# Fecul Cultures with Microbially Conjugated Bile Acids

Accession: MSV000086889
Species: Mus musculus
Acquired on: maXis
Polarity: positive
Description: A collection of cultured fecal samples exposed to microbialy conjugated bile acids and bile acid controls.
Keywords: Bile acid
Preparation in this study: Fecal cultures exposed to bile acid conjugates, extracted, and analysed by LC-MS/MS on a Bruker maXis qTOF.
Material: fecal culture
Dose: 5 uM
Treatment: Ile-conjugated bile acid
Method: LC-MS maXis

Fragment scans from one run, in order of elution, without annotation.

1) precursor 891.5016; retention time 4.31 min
```
- 185.1659 <5>
- 227.1700 <9>
- 229.1496 <17>
- 230.1142 <6>
- 244.1289 <12>
- 264.1355 <5>
- 360.1855 <5>
- 383.2262 <26>
- 384.2268 <7>
- 417.2128 <5>
- 518.3004 <7>
- 627.3525 <33>
- 628.3535 <10>
- 649.3282 <8>
- 834.9584 <5>
- 889.3840 <5>
- 889.4828 <100>
- 891.4907 <21>
```

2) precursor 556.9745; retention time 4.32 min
```
- 136.0741 <45>
- 137.0754 <4>
- 169.1312 <11>
- 181.0957 <24>
- 183.1485 <4>
- 197.1261 <6>
- 209.0912 <4>
- 229.1537 <100>
- 230.1565 <13>
- 258.1096 <5>
- 264.1320 <5>
- 275.1004 <5>
- 292.1270 <39>
- 293.1331 <6>
- 326.1700 <6>
- 421.1719 <16>
- 422.1721 <4>
- 518.2266 <4>
```

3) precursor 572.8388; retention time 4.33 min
```
- 136.0741 <4>
- 201.1211 <4>
- 229.1174 <5>
- 229.1528 <100>
- 230.1562 <10>
- 251.1485 <2>
- 342.2359 <2>
- 461.2878 <2>
- 565.3093 <3>
```

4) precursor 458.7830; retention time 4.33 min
```
- 110.0696 <11>
- 200.1384 <3>
- 211.1466 <4>
- 223.1544 <8>
- 229.1528 <100>
- 230.1572 <12>
- 251.1506 <13>
- 261.1354 <3>
- 279.1414 <5>
- 325.1839 <4>
- 347.1829 <15>
- 348.1771 <5>
- 365.1919 <48>
- 366.1986 <9>
- 374.2210 <3>
- 392.2291 <2>
- 433.2503 <3>
- 450.2732 <5>
```

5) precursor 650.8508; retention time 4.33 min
```
- 126.0593 <4>
- 147.0782 <6>
- 159.0891 <4>
- 173.1312 <7>
- 201.1252 <8>
- 213.0863 <8>
- 230.1130 <100>
- 231.0951 <13>
- 231.1191 <11>
- 244.1280 <9>
- 300.1852 <21>
- 337.2225 <12>
- 365.2178 <9>
- 435.2601 <4>
- 463.2550 <11>
- 464.2597 <4>
- 594.3239 <10>
- 609.3336 <10>
```

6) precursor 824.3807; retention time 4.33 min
```
- 217.0779 <11>
- 229.1529 <100>
- 244.1260 <72>
- 245.1259 <16>
- 246.1367 <10>
- 360.1888 <28>
- 440.2513 <61>
- 441.2451 <9>
- 473.1640 <14>
- 491.1782 <55>
- 492.1795 <20>
- 534.2205 <14>
- 535.2180 <9>
- 562.2153 <81>
- 563.2023 <13>
- 622.3263 <10>
- 656.3240 <21>
- 822.4410 <10>
```

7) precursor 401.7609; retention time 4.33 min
```
- 110.0699 <15>
- 166.0597 <14>
- 178.1285 <15>
- 183.1430 <12>
- 223.1624 <28>
- 229.1512 <67>
- 230.1515 <14>
- 233.1382 <23>
- 234.1216 <30>
- 251.1467 <100>
- 252.1474 <15>
- 261.1329 <15>
- 279.1427 <9>
- 283.1233 <7>
- 348.2133 <8>
- 364.2274 <40>
- 376.1961 <24>
- 377.1961 <9>
```

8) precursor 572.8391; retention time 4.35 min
```
- 183.1483 <3>
- 201.1214 <6>
- 229.1152 <4>
- 229.1518 <100>
- 230.1546 <14>
- 251.1457 <3>
- 343.1567 <2>
- 478.2704 <2>
- 565.3060 <4>
```

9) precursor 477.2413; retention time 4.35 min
```
- 120.0769 <16>
- 136.0779 <3>
- 217.1333 <15>
- 219.1543 <6>
- 227.1033 <5>
- 245.1124 <100>
- 246.1133 <10>
- 247.1356 <5>
- 267.1464 <19>
- 268.1514 <9>
- 295.1400 <21>
- 296.1454 <7>
- 316.1594 <5>
- 318.1775 <4>
- 369.1973 <5>
- 394.2112 <8>
- 395.2053 <4>
- 465.2479 <6>
```

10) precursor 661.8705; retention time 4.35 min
```
- 148.0575 <5>
- 199.1038 <5>
- 201.1195 <8>
- 229.1571 <5>
- 230.1162 <5>
- 231.0947 <25>
- 245.1105 <100>
- 246.1201 <8>
- 247.1200 <5>
- 295.1381 <6>
- 300.1876 <7>
- 326.1603 <6>
- 344.1744 <8>
- 345.1777 <5>
- 355.1531 <5>
- 397.2433 <7>
- 496.3101 <11>
- 583.3257 <9>
```

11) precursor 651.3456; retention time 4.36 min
```
- 120.0801 <5>
- 136.0758 <7>
- 201.1234 <12>
- 215.1358 <4>
- 230.1171 <13>
- 231.0950 <100>
- 232.0972 <11>
- 244.1224 <7>
- 300.1892 <15>
- 301.1893 <5>
- 337.2271 <6>
- 365.2139 <8>
- 435.2562 <7>
- 463.2532 <15>
- 529.2899 <5>
- 581.3445 <5>
- 595.3018 <11>
- 609.3243 <6>
```

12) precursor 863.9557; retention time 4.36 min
```
- 147.0757 <2>
- 201.1241 <2>
- 244.1281 <100>
- 245.1317 <15>
- 300.1905 <8>
- 357.2124 <5>
- 463.2526 <8>
- 464.2582 <2>
- 656.3277 <13>
- 657.3358 <4>
- 658.3264 <2>
- 707.3760 <6>
- 708.3821 <3>
- 863.9677 <3>
```

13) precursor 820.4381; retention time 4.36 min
```
- 147.0773 <7>
- 185.1602 <3>
- 187.1086 <6>
- 229.1442 <3>
- 230.1117 <4>
- 230.1546 <3>
- 244.1264 <100>
- 245.1273 <14>
- 360.1944 <8>
- 376.2097 <5>
- 413.1974 <5>
- 440.2480 <4>
- 461.2552 <4>
- 491.2080 <3>
- 620.3555 <6>
- 621.3442 <5>
- 656.3273 <17>
- 725.2410 <4>
```

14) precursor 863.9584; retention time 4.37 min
```
- 244.1274 <100>
- 245.1316 <12>
- 300.1879 <7>
- 357.2136 <4>
- 463.2540 <7>
- 656.3248 <13>
- 657.3271 <4>
- 707.3729 <6>
- 708.3840 <4>
```

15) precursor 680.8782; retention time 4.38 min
```
- 189.0826 <5>
- 217.0810 <9>
- 229.1533 <100>
- 230.1560 <19>
- 244.0926 <2>
- 249.1587 <2>
- 316.1541 <3>
- 317.1566 <3>
- 324.2262 <2>
- 342.2376 <3>
- 411.1665 <2>
- 439.2829 <2>
- 461.2861 <3>
- 609.3376 <2>
- 644.3040 <2>
```

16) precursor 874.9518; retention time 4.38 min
```
- 201.1206 <3>
- 215.1359 <3>
- 227.0997 <4>
- 229.1540 <4>
- 244.1268 <100>
- 245.1273 <15>
- 261.1263 <3>
- 300.1882 <11>
- 301.1878 <3>
- 357.2158 <4>
- 463.2487 <14>
- 464.2538 <4>
- 656.3211 <19>
- 657.3260 <7>
- 707.3885 <5>
- 708.3673 <4>
- 863.9459 <3>
- 874.9390 <8>
```

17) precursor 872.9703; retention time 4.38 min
```
- 147.0741 <2>
- 229.1465 <4>
- 244.1274 <100>
- 245.1289 <13>
- 300.1884 <8>
- 357.2039 <3>
- 463.2548 <11>
- 464.2491 <4>
- 656.3304 <8>
- 657.3206 <6>
- 707.3826 <4>
- 708.3817 <2>
- 864.4594 <3>
```

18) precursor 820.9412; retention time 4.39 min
```
- 175.1043 <6>
- 215.1412 <8>
- 227.1019 <9>
- 229.1532 <11>
- 230.1134 <6>
- 232.1826 <6>
- 244.1281 <100>
- 245.1293 <25>
- 263.1433 <6>
- 358.2155 <6>
- 360.1936 <6>
- 378.1928 <7>
- 394.2220 <7>
- 429.1721 <6>
- 463.2541 <6>
- 603.3187 <6>
- 656.3235 <7>
- 754.3812 <6>
```

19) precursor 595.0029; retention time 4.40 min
```
- 86.0969 <8>
- 136.0780 <15>
- 197.1272 <13>
- 201.1166 <7>
- 211.1400 <7>
- 229.1529 <100>
- 230.1152 <10>
- 230.1595 <7>
- 244.1265 <8>
- 249.1598 <24>
- 258.1102 <13>
- 292.1298 <9>
- 344.1705 <9>
- 345.1728 <7>
- 405.2130 <16>
- 421.1719 <7>
- 534.2559 <25>
- 592.3103 <7>
```

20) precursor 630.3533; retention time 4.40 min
```
- 150.0565 <11>
- 171.1479 <3>
- 187.1051 <15>
- 199.1045 <4>
- 199.1424 <8>
- 215.1000 <5>
- 227.1022 <6>
- 229.1532 <100>
- 230.1563 <14>
- 249.1256 <9>
- 326.1693 <3>
- 342.2354 <2>
- 344.1430 <2>
- 455.2645 <3>
- 475.2166 <6>
- 583.3245 <7>
```

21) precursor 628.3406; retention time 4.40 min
```
- 88.0357 <2>
- 150.0567 <7>
- 171.1465 <4>
- 183.1474 <4>
- 187.1067 <7>
- 199.1413 <4>
- 215.0988 <4>
- 227.0973 <13>
- 229.1524 <100>
- 230.1552 <16>
- 231.1584 <2>
- 249.1219 <6>
- 455.2512 <2>
- 475.2205 <10>
- 555.2385 <2>
- 571.2753 <2>
- 583.3157 <6>
- 584.3245 <4>
```

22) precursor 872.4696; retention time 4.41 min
```
- 147.0739 <9>
- 153.1295 <4>
- 201.1281 <5>
- 215.1324 <5>
- 221.1440 <4>
- 244.1270 <100>
- 245.1276 <9>
- 300.1881 <18>
- 357.2081 <8>
- 392.1881 <4>
- 463.2556 <18>
- 560.3097 <4>
- 610.3568 <4>
- 656.3218 <18>
- 657.3324 <9>
- 673.3763 <4>
- 707.3831 <9>
- 864.4516 <7>
```

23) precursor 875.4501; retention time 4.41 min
```
- 136.0717 <6>
- 201.1231 <17>
- 215.1358 <6>
- 229.1523 <21>
- 230.1549 <6>
- 231.1692 <6>
- 244.1254 <100>
- 245.1302 <23>
- 300.1914 <7>
- 435.2585 <5>
- 463.2607 <14>
- 656.3334 <16>
- 657.3366 <8>
- 707.3663 <6>
- 858.7416 <5>
- 864.4621 <7>
- 866.4990 <6>
- 875.4485 <9>
```

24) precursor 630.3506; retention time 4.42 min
```
- 150.0569 <2>
- 187.1059 <11>
- 215.1002 <4>
- 229.1522 <100>
- 230.1556 <14>
- 583.3209 <3>
```

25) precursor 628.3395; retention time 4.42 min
```
- 183.1461 <2>
- 187.1056 <11>
- 215.1004 <7>
- 229.1525 <100>
- 230.1555 <11>
```

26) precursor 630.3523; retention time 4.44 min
```
- 187.1055 <13>
- 215.1008 <6>
- 229.1523 <100>
- 230.1553 <11>
- 630.3499 <2>
```

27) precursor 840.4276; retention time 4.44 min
```
- 159.0894 <14>
- 229.1533 <97>
- 230.1558 <10>
- 322.1545 <36>
- 327.1275 <9>
- 328.2234 <12>
- 350.1465 <75>
- 351.1528 <22>
- 426.1947 <6>
- 449.2112 <7>
- 513.2089 <100>
- 514.2137 <27>
- 584.2776 <19>
- 585.2745 <7>
- 612.2755 <38>
- 613.2891 <15>
- 614.2759 <6>
- 840.4232 <6>
```

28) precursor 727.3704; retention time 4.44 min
```
- 86.0930 <2>
- 159.1117 <2>
- 183.1512 <3>
- 185.1259 <5>
- 229.1540 <9>
- 230.1564 <3>
- 233.1214 <7>
- 244.1293 <3>
- 279.1310 <100>
- 280.1367 <22>
- 283.1434 <2>
- 298.2084 <6>
- 389.2635 <2>
- 442.1967 <2>
- 539.2491 <11>
- 540.2715 <2>
- 543.3239 <2>
- 652.3203 <5>
```

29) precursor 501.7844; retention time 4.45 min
```
- 86.0927 <11>
- 136.0736 <19>
- 155.0769 <18>
- 183.1462 <24>
- 185.1633 <61>
- 186.1636 <11>
- 213.1590 <35>
- 214.1568 <7>
- 217.1330 <26>
- 229.1530 <100>
- 230.1610 <13>
- 233.1252 <14>
- 245.1264 <15>
- 286.1726 <22>
- 331.1972 <7>
- 383.2224 <37>
- 384.2234 <10>
- 399.2015 <16>
```

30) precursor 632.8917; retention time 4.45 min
```
- 187.1055 <11>
- 215.0998 <5>
- 229.1523 <100>
- 230.1559 <16>
```

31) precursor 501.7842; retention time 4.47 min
```
- 136.0732 <38>
- 155.0812 <20>
- 183.1445 <10>
- 185.1637 <42>
- 186.1646 <10>
- 213.1566 <43>
- 217.1298 <19>
- 229.1526 <100>
- 230.1536 <18>
- 233.1267 <11>
- 245.1272 <30>
- 286.1714 <33>
- 371.2044 <10>
- 376.2241 <8>
- 383.2233 <45>
- 399.2016 <18>
- 400.2073 <9>
- 408.1870 <10>
```

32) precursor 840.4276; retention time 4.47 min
```
- 159.0909 <11>
- 187.1062 <18>
- 197.1270 <9>
- 208.1074 <10>
- 229.1528 <78>
- 230.1541 <14>
- 235.1422 <10>
- 322.1540 <21>
- 328.2239 <19>
- 350.1472 <100>
- 351.1473 <24>
- 449.2130 <14>
- 496.1860 <9>
- 513.2090 <95>
- 514.2133 <21>
- 584.2815 <15>
- 612.2795 <27>
- 613.2808 <11>
```

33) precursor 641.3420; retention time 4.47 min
```
- 120.0772 <5>
- 187.1051 <20>
- 213.1514 <6>
- 215.1048 <5>
- 216.1461 <6>
- 217.1360 <6>
- 227.1021 <7>
- 229.1523 <100>
- 230.1566 <14>
- 249.1296 <6>
- 252.1421 <6>
- 255.1595 <8>
- 328.1281 <6>
- 352.1745 <6>
- 422.6852 <6>
- 542.2334 <6>
- 575.3503 <7>
- 641.3445 <22>
```

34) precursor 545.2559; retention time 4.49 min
```
- 136.0605 <7>
- 155.0668 <13>
- 173.1127 <52>
- 201.1041 <77>
- 202.1057 <9>
- 217.1126 <16>
- 229.1340 <100>
- 230.1367 <11>
- 235.1204 <10>
- 245.1080 <14>
- 261.1003 <7>
- 263.1145 <7>
- 286.1496 <21>
- 300.1654 <50>
- 383.1945 <77>
- 384.2004 <17>
- 399.1683 <15>
- 530.2487 <7>
```

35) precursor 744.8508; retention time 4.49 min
```
- 169.1183 <7>
- 229.1333 <100>
- 230.1380 <17>
- 338.1050 <12>
- 367.1986 <4>
- 409.1755 <19>
- 410.1768 <7>
- 437.1648 <43>
- 438.1589 <6>
- 473.2376 <3>
- 522.2570 <5>
- 530.2535 <5>
- 550.2382 <31>
- 551.2505 <7>
- 607.2550 <12>
- 686.3395 <5>
- 687.3496 <5>
- 742.3893 <5>
```

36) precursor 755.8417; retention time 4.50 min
```
- 136.0639 <7>
- 169.1227 <6>
- 229.1338 <100>
- 230.1397 <11>
- 263.1149 <8>
- 302.1247 <7>
- 357.1685 <6>
- 360.1598 <6>
- 372.1646 <9>
- 409.1733 <8>
- 437.1668 <36>
- 438.1710 <10>
- 550.2373 <21>
- 551.2590 <11>
- 607.2626 <18>
- 686.3421 <6>
- 744.8524 <7>
- 755.8423 <12>
```

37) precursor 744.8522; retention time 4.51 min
```
- 169.1170 <7>
- 197.1116 <4>
- 229.1341 <100>
- 230.1370 <11>
- 338.1060 <15>
- 339.1102 <3>
- 409.1732 <20>
- 410.1803 <3>
- 437.1662 <37>
- 438.1659 <10>
- 522.2446 <4>
- 526.7711 <3>
- 530.2586 <6>
- 550.2399 <19>
- 551.2454 <6>
- 607.2585 <7>
- 686.3450 <6>
- 687.3492 <3>
```

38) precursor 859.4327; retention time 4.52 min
```
- 215.1216 <15>
- 230.0887 <13>
- 231.1484 <20>
- 244.1102 <18>
- 258.0810 <26>
- 322.1186 <13>
- 441.2711 <28>
- 442.2615 <10>
- 454.1861 <14>
- 473.1749 <12>
- 496.2703 <35>
- 497.2870 <15>
- 539.2677 <10>
- 567.2627 <38>
- 606.7575 <11>
- 624.2748 <16>
- 744.3438 <13>
- 859.4357 <100>
```

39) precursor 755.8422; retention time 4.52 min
```
- 229.1346 <100>
- 302.1218 <10>
- 338.1107 <10>
- 371.1627 <8>
- 409.1749 <10>
- 437.1684 <33>
- 438.1638 <11>
- 522.2569 <7>
- 526.7741 <7>
- 531.2640 <8>
- 550.2478 <11>
- 551.2491 <16>
- 552.2513 <7>
- 607.2675 <10>
- 686.3413 <10>
- 744.8604 <8>
- 745.3528 <8>
- 755.8475 <33>
```

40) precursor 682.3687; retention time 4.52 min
```
- 171.0998 <6>
- 183.1313 <19>
- 185.1479 <24>
- 187.0891 <7>
- 202.1119 <8>
- 211.1249 <8>
- 213.1356 <11>
- 217.0647 <17>
- 229.1328 <100>
- 230.1354 <18>
- 231.1500 <26>
- 316.1233 <11>
- 441.2661 <10>
- 462.2501 <7>
- 567.3138 <12>
- 567.7999 <9>
- 609.8338 <9>
- 682.3648 <7>
```

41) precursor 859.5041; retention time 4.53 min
```
- 215.1366 <7>
- 230.1097 <9>
- 231.1672 <13>
- 244.1286 <7>
- 258.1051 <37>
- 437.1990 <13>
- 441.3034 <29>
- 442.3063 <7>
- 454.2203 <12>
- 496.3088 <8>
- 567.3132 <20>
- 568.3159 <10>
- 624.3322 <14>
- 730.9514 <10>
- 731.4544 <6>
- 731.9491 <6>
- 744.4155 <8>
- 859.5005 <100>
```

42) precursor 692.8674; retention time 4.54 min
```
- 120.0790 <21>
- 171.1103 <6>
- 200.1375 <5>
- 228.1337 <8>
- 229.1552 <11>
- 245.1124 <21>
- 267.1479 <62>
- 268.1496 <13>
- 295.1436 <100>
- 296.1476 <21>
- 366.1753 <7>
- 394.2131 <50>
- 395.2068 <10>
- 465.2437 <27>
- 466.2491 <12>
- 584.3276 <6>
- 676.3803 <7>
- 692.8671 <6>
```

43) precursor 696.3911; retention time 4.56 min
```
- 120.0783 <4>
- 169.1305 <3>
- 200.1379 <22>
- 228.1325 <16>
- 229.1511 <8>
- 245.1111 <100>
- 246.1162 <7>
- 267.1479 <7>
- 295.1442 <9>
- 296.1451 <5>
- 342.1801 <5>
- 373.1746 <3>
- 394.2117 <7>
- 455.2624 <5>
- 467.7716 <3>
- 583.3212 <21>
- 584.3207 <8>
- 638.3423 <3>
```

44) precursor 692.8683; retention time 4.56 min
```
- 120.0802 <7>
- 200.1370 <30>
- 201.1390 <5>
- 228.1305 <10>
- 229.1514 <11>
- 245.1116 <100>
- 246.1168 <9>
- 267.1465 <22>
- 268.1475 <6>
- 295.1423 <33>
- 296.1451 <7>
- 318.1784 <7>
- 342.1772 <12>
- 394.2107 <28>
- 465.2496 <6>
- 583.3193 <24>
- 584.3209 <7>
- 638.3546 <7>
```

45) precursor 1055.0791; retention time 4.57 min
```
- 245.1115 <100>
- 246.1117 <14>
- 322.1403 <8>
- 373.1731 <19>
- 421.2084 <7>
- 583.3242 <11>
- 584.3256 <6>
- 647.3080 <13>
- 827.4445 <24>
- 828.4349 <15>
- 829.4274 <10>
- 904.4604 <5>
- 905.4438 <5>
- 926.5022 <6>
- 927.4839 <5>
- 969.0451 <5>
- 1045.0750 <6>
- 1055.0779 <14>
```

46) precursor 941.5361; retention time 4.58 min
```
- 106.0459 <7>
- 136.0712 <11>
- 203.1126 <11>
- 215.1344 <33>
- 229.1498 <17>
- 231.1658 <14>
- 292.1237 <15>
- 421.1665 <48>
- 422.1672 <22>
- 441.3059 <32>
- 464.2491 <7>
- 730.3826 <12>
- 787.3929 <18>
- 826.4755 <16>
- 882.9966 <10>
- 898.5732 <11>
- 910.3556 <9>
- 941.5323 <100>
```

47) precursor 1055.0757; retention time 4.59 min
```
- 245.1107 <100>
- 246.1088 <7>
- 322.1413 <12>
- 373.1619 <12>
- 487.2357 <7>
- 535.3212 <6>
- 583.3129 <15>
- 588.3066 <11>
- 647.3077 <12>
- 775.3558 <7>
- 827.4258 <43>
- 828.4210 <15>
- 905.4418 <12>
- 1043.0033 <6>
- 1045.9595 <5>
- 1052.5442 <36>
- 1053.5465 <27>
- 1055.0612 <10>
```

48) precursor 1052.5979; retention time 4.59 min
```
- 245.1111 <100>
- 246.1169 <13>
- 247.1134 <5>
- 322.1405 <8>
- 373.1687 <6>
- 486.2531 <7>
- 583.3130 <6>
- 588.2929 <15>
- 589.2987 <8>
- 647.3079 <8>
- 709.3672 <9>
- 827.4229 <30>
- 828.4352 <12>
- 905.4437 <5>
- 906.4432 <5>
- 926.4915 <7>
- 942.0060 <5>
- 1044.5833 <6>
```

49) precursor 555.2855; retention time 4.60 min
```
- 120.0787 <100>
- 121.0826 <8>
- 217.1333 <7>
- 219.1479 <35>
- 220.1528 <7>
- 223.1050 <70>
- 224.1075 <12>
- 227.1003 <37>
- 245.1259 <16>
- 247.1429 <33>
- 316.1649 <11>
- 318.1818 <13>
- 322.1718 <7>
- 326.1666 <37>
- 471.2215 <30>
- 473.2347 <8>
- 542.2542 <8>
- 548.2703 <9>
```

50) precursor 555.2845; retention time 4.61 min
```
- 120.0788 <89>
- 217.1327 <15>
- 219.1464 <42>
- 223.1055 <100>
- 224.1083 <14>
- 227.0973 <26>
- 245.1245 <15>
- 247.1426 <29>
- 296.1586 <7>
- 298.1696 <6>
- 316.1612 <7>
- 318.1790 <15>
- 326.1711 <23>
- 415.2318 <6>
- 471.2237 <19>
- 474.2465 <6>
- 542.2606 <8>
- 548.2719 <8>
```

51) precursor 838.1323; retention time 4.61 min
```
- 245.1118 <100>
- 246.1163 <14>
- 342.1758 <3>
- 356.1521 <3>
- 373.1651 <3>
- 453.2508 <3>
- 455.2615 <4>
- 475.2387 <3>
- 486.2657 <3>
- 583.3203 <21>
- 584.3229 <7>
- 624.3777 <3>
- 635.3468 <3>
- 638.3478 <3>
- 653.3582 <19>
- 654.3725 <9>
- 827.4370 <8>
- 828.4348 <5>
```

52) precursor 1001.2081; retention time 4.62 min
```
- 262.1330 <14>
- 395.2515 <9>
- 409.1686 <17>
- 410.1739 <9>
- 411.1665 <10>
- 475.2222 <13>
- 508.2449 <13>
- 583.3110 <9>
- 601.2972 <10>
- 640.4143 <8>
- 653.3599 <100>
- 654.3570 <37>
- 655.3719 <13>
- 725.4305 <9>
- 734.3319 <28>
- 735.3387 <8>
- 843.4888 <19>
- 999.0569 <8>
```

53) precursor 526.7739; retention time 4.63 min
```
- 120.0787 <69>
- 187.1432 <31>
- 199.1039 <65>
- 215.1342 <15>
- 217.1283 <30>
- 227.0993 <56>
- 228.0973 <15>
- 229.1157 <39>
- 229.1520 <44>
- 245.1282 <27>
- 267.1458 <74>
- 295.1398 <55>
- 316.1607 <19>
- 344.1780 <100>
- 345.1830 <22>
- 392.1960 <17>
- 394.2108 <35>
- 395.2195 <15>
```

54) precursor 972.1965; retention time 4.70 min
```
- 276.1375 <8>
- 322.1420 <39>
- 323.1350 <7>
- 395.2606 <9>
- 421.2017 <7>
- 453.2426 <14>
- 583.3212 <20>
- 636.3391 <13>
- 647.3022 <25>
- 648.2993 <9>
- 653.3590 <100>
- 654.3599 <45>
- 655.3584 <13>
- 725.4108 <8>
- 775.3493 <8>
- 909.4942 <6>
- 933.5213 <7>
- 960.5580 <7>
```

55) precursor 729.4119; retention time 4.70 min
```
- 199.1008 <10>
- 200.1340 <24>
- 201.1290 <9>
- 217.1312 <14>
- 227.1030 <23>
- 228.1316 <45>
- 245.1165 <8>
- 342.1769 <12>
- 344.1821 <100>
- 345.1797 <16>
- 373.2697 <18>
- 453.2397 <12>
- 463.7668 <12>
- 473.2996 <12>
- 583.3140 <36>
- 584.3361 <11>
- 630.8755 <9>
- 682.3917 <10>
```

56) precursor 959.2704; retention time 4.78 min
```
- 148.0568 <3>
- 197.0723 <3>
- 197.1271 <5>
- 206.1244 <3>
- 230.1182 <4>
- 245.1121 <100>
- 246.1133 <15>
- 326.1714 <7>
- 409.2435 <4>
- 441.2382 <3>
- 455.2638 <7>
- 496.3189 <3>
- 583.3170 <13>
- 584.3321 <8>
- 639.3397 <3>
- 682.4124 <3>
- 827.4290 <9>
- 919.6090 <4>
```

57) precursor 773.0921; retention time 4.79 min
```
- 150.0544 <34>
- 169.1256 <11>
- 199.1019 <11>
- 200.1376 <100>
- 227.0986 <51>
- 228.1309 <44>
- 245.1124 <10>
- 249.1262 <56>
- 251.1199 <10>
- 326.1681 <56>
- 327.1722 <15>
- 342.1758 <17>
- 457.2165 <11>
- 475.2144 <66>
- 476.2185 <29>
- 583.3239 <48>
- 584.3163 <28>
- 630.3737 <14>
```

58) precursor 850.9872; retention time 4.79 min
```
- 86.0936 <13>
- 183.1449 <10>
- 200.1389 <12>
- 211.1407 <15>
- 231.1691 <100>
- 232.1639 <10>
- 324.2234 <23>
- 325.2338 <9>
- 409.1990 <10>
- 437.1907 <26>
- 438.2290 <8>
- 441.3026 <41>
- 442.3074 <14>
- 522.2883 <9>
- 550.2871 <20>
- 583.3221 <10>
- 607.3087 <22>
- 803.4287 <8>
```

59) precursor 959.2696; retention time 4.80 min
```
- 86.0956 <7>
- 197.1226 <5>
- 201.1237 <9>
- 245.1108 <100>
- 246.1116 <8>
- 268.1956 <5>
- 296.1927 <12>
- 298.2166 <4>
- 300.1927 <11>
- 395.2586 <5>
- 427.2749 <5>
- 455.2732 <7>
- 537.2983 <4>
- 583.3270 <17>
- 584.3215 <4>
- 682.3819 <8>
- 827.4292 <9>
- 828.4501 <4>
```

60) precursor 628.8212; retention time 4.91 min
```
- 120.0781 <83>
- 223.1063 <100>
- 224.1066 <20>
- 227.1015 <19>
- 229.1530 <11>
- 245.1259 <10>
- 267.1448 <32>
- 268.1580 <10>
- 295.1400 <44>
- 326.1678 <33>
- 327.1819 <13>
- 394.2095 <18>
- 465.2422 <14>
- 471.2303 <14>
- 473.2433 <14>
- 543.3008 <11>
- 548.2595 <15>
- 549.2637 <11>
```

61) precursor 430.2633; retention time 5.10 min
```
- 123.1079 <29>
- 158.1075 <25>
- 174.1310 <22>
- 184.1173 <25>
- 211.1484 <27>
- 252.1888 <25>
- 335.2401 <39>
- 353.2408 <50>
- 356.2655 <24>
- 430.2641 <100>
```

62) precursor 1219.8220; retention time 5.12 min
```
- 335.2337 <3>
- 353.2441 <24>
- 354.2466 <6>
- 371.2555 <13>
- 372.2576 <3>
- 389.2653 <61>
- 390.2689 <16>
- 391.2721 <3>
- 407.2765 <8>
- 408.2788 <2>
- 795.5353 <8>
- 796.5394 <4>
- 813.5479 <100>
- 814.5494 <54>
- 815.5539 <15>
- 816.5531 <2>
```

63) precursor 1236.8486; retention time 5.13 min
```
- 353.2457 <5>
- 389.2660 <12>
- 390.2675 <3>
- 407.2765 <4>
- 424.3031 <100>
- 425.3062 <26>
- 426.3090 <5>
- 429.2565 <2>
- 813.5495 <31>
- 814.5507 <16>
- 815.5567 <4>
- 830.5751 <26>
- 831.5785 <14>
- 832.5778 <4>
- 835.5312 <9>
```

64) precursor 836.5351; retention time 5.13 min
```
- 353.2431 <3>
- 354.2473 <3>
- 371.2560 <3>
- 389.2669 <2>
- 429.2589 <100>
- 430.2613 <28>
- 431.2661 <4>
- 447.2697 <25>
- 448.2718 <7>
- 836.5373 <2>
```

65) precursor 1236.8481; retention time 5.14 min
```
- 353.2447 <6>
- 354.2458 <2>
- 371.2542 <2>
- 389.2652 <14>
- 390.2685 <3>
- 407.2760 <5>
- 424.3019 <100>
- 425.3047 <25>
- 426.3081 <4>
- 429.2565 <4>
- 813.5452 <27>
- 814.5518 <13>
- 815.5522 <4>
- 830.5707 <24>
- 831.5771 <14>
- 832.5816 <4>
- 835.5284 <8>
```

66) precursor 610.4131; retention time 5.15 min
```
- 245.1488 <11>
- 253.1610 <3>
- 259.1648 <3>
- 271.1676 <19>
- 272.1670 <3>
- 317.2246 <4>
- 318.2242 <3>
- 335.2337 <23>
- 336.2354 <7>
- 353.2437 <100>
- 354.2460 <29>
- 355.2495 <4>
- 371.2544 <49>
- 372.2577 <11>
- 389.2647 <51>
- 390.2709 <13>
- 391.2751 <2>
- 407.2770 <3>
```

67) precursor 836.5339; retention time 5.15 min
```
- 353.2444 <3>
- 354.2478 <2>
- 389.2687 <2>
- 390.2693 <2>
- 429.2571 <100>
- 430.2617 <28>
- 431.2651 <4>
- 447.2689 <26>
- 448.2719 <9>
- 836.5274 <3>
```

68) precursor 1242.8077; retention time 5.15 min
```
- 353.2455 <3>
- 389.2693 <7>
- 390.2727 <4>
- 424.3026 <23>
- 425.3058 <22>
- 426.3095 <10>
- 429.2576 <46>
- 430.2617 <13>
- 447.2659 <12>
- 813.5566 <4>
- 814.5573 <6>
- 815.5635 <8>
- 831.5808 <7>
- 832.5799 <6>
- 833.5803 <3>
- 835.5301 <100>
- 836.5345 <58>
- 837.5379 <17>
```

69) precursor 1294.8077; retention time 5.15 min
```
- 424.3050 <9>
- 425.3034 <3>
- 429.2579 <9>
- 430.2615 <3>
- 482.2513 <2>
- 487.2115 <4>
- 813.5600 <2>
- 830.5729 <10>
- 831.5848 <9>
- 832.5844 <3>
- 835.5324 <100>
- 836.5338 <52>
- 837.5400 <13>
- 888.5335 <9>
- 889.5368 <5>
- 890.5419 <3>
- 893.4874 <9>
```

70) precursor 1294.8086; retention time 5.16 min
```
- 424.3020 <10>
- 425.3077 <2>
- 429.2576 <9>
- 448.2707 <2>
- 482.2697 <4>
- 487.2129 <4>
- 813.5690 <3>
- 830.5743 <7>
- 831.5809 <10>
- 832.5848 <3>
- 835.5311 <100>
- 836.5347 <51>
- 837.5390 <12>
- 888.5445 <15>
- 889.5407 <4>
- 890.5417 <4>
- 893.4826 <9>
- 894.4891 <3>
```

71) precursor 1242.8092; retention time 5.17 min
```
- 389.2582 <5>
- 408.2840 <8>
- 424.3052 <22>
- 425.3053 <18>
- 426.3069 <7>
- 427.1971 <4>
- 429.2597 <68>
- 430.2628 <14>
- 447.2717 <11>
- 448.2695 <4>
- 814.5626 <6>
- 815.5577 <6>
- 830.5687 <5>
- 831.5742 <8>
- 835.5322 <100>
- 836.5338 <52>
- 837.5472 <20>
- 838.5381 <6>
```

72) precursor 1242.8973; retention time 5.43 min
```
- 355.2616 <4>
- 373.2719 <13>
- 374.2758 <4>
- 391.2813 <3>
- 426.3193 <93>
- 427.3228 <22>
- 428.3244 <3>
- 431.2741 <2>
- 799.5716 <4>
- 817.5815 <100>
- 818.5846 <55>
- 819.5879 <14>
- 820.5920 <2>
- 834.6077 <56>
- 835.6110 <30>
- 836.6168 <9>
- 839.5645 <9>
```

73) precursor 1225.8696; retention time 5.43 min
```
- 355.2600 <14>
- 356.2630 <3>
- 373.2707 <50>
- 374.2737 <12>
- 391.2812 <7>
- 781.5609 <2>
- 799.5706 <12>
- 800.5751 <6>
- 817.5802 <100>
- 818.5840 <51>
- 819.5854 <13>
- 820.5906 <2>
```

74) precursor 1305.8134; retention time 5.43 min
```
- 431.2708 <15>
- 432.2805 <5>
- 449.2895 <8>
- 489.2332 <40>
- 490.2374 <15>
- 491.2317 <19>
- 492.2397 <7>
- 839.5641 <59>
- 840.5702 <68>
- 841.5727 <16>
- 842.5744 <13>
- 855.5033 <5>
- 861.5374 <8>
- 897.5216 <100>
- 898.5297 <45>
- 899.5179 <40>
- 900.5356 <16>
- 901.5312 <6>
```
